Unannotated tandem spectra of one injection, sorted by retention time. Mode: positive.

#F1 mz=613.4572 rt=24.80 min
m/z = 596.481 595.463 477.357 430.353 338.261 337.275 335.250 333.241 259.205 241.201 227.166 161.129 147.116 123.116
RA = 48 88 43 38 53 96 100 69 84 43 37 34 37 42

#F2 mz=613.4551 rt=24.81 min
m/z = 596.468 595.465 543.389 539.432 337.293 335.316 335.251 333.252 259.210 241.187 185.130 123.113 109.103 95.088
RA = 49 54 35 62 54 45 100 62 43 40 40 45 46 43

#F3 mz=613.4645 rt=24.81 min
m/z = 596.479 595.466 543.393 337.270 336.268 335.256 333.243 263.228 261.219 259.210 159.114 135.117 133.100 109.103
RA = 40 100 36 86 57 86 42 39 53 78 39 53 56 97

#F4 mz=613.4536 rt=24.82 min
m/z = 596.479 595.497 337.265 336.246 335.263 333.240 327.074 259.201 241.192 231.206 175.150 161.133 119.090 107.086
RA = 41 61 100 30 87 58 23 40 23 25 33 23 23 28

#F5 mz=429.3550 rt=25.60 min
m/z = 233.145 205.124 191.107 177.110 166.091 165.090 163.110 95.085
RA = 5 11 9 9 11 100 7 16

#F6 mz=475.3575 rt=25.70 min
m/z = 107.097 101.069
RA = 24 100

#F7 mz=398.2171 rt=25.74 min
m/z = 398.242
RA = 100

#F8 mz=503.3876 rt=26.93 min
m/z = 376.271
RA = 100

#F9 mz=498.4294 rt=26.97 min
m/z = 295.299 188.138 187.130 169.121 152.112 151.112 133.100 123.119 109.102 107.085 95.086 91.053 83.085 81.070
RA = 28 14 68 42 17 100 55 13 24 14 13 13 12 16

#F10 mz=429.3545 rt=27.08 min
m/z = 233.149 219.136 205.120 201.125 192.106 191.109 179.107 177.089 166.097 165.092 163.111 138.132 123.118 71.085
RA = 13 12 16 7 6 8 6 19 10 100 11 6 6 12

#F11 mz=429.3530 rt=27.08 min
m/z = 303.226 261.180 247.167 233.158 219.136 205.124 191.104 177.094 175.110 166.094 165.091 163.112 95.086 71.085
RA = 8 7 8 8 9 25 14 12 11 16 100 24 7 9

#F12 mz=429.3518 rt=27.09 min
m/z = 303.228 247.172 233.147 219.141 205.125 191.107 177.089 166.092 165.091 163.110 149.098 95.085 85.100 71.086
RA = 6 7 9 9 17 13 9 7 100 16 11 7 6 11

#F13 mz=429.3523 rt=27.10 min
m/z = 219.136 205.127 201.122 191.105 177.093 175.113 166.097 165.090 163.111 149.094 109.108 95.088 85.101 71.082
RA = 12 11 5 15 8 7 14 100 21 8 6 5 13 7

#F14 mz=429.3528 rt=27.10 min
m/z = 233.171 219.135 205.154 205.121 191.106 177.090 175.117 166.092 165.091 163.115 149.096 95.086 85.102 71.086
RA = 7 10 7 14 9 9 7 13 100 19 10 7 10 12

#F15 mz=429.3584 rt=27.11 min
m/z = 233.156 219.139 205.123 191.107 187.118 177.092 175.116 166.095 165.091 163.110 149.095 95.085 85.100 71.085
RA = 6 8 13 14 6 11 5 13 100 17 8 4 12 7

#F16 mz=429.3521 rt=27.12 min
m/z = 272.953 233.154 219.138 205.123 191.106 177.090 173.132 166.093 165.092 163.113 86.116 85.100 71.084 69.068
RA = 7 6 15 18 9 7 5 9 100 10 5 8 6 6

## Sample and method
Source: Eremophila undulata
Mass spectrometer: micrOTOF-Q II
Setting: eremean
Phylogenetic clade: h14
Material: leaf extract
Data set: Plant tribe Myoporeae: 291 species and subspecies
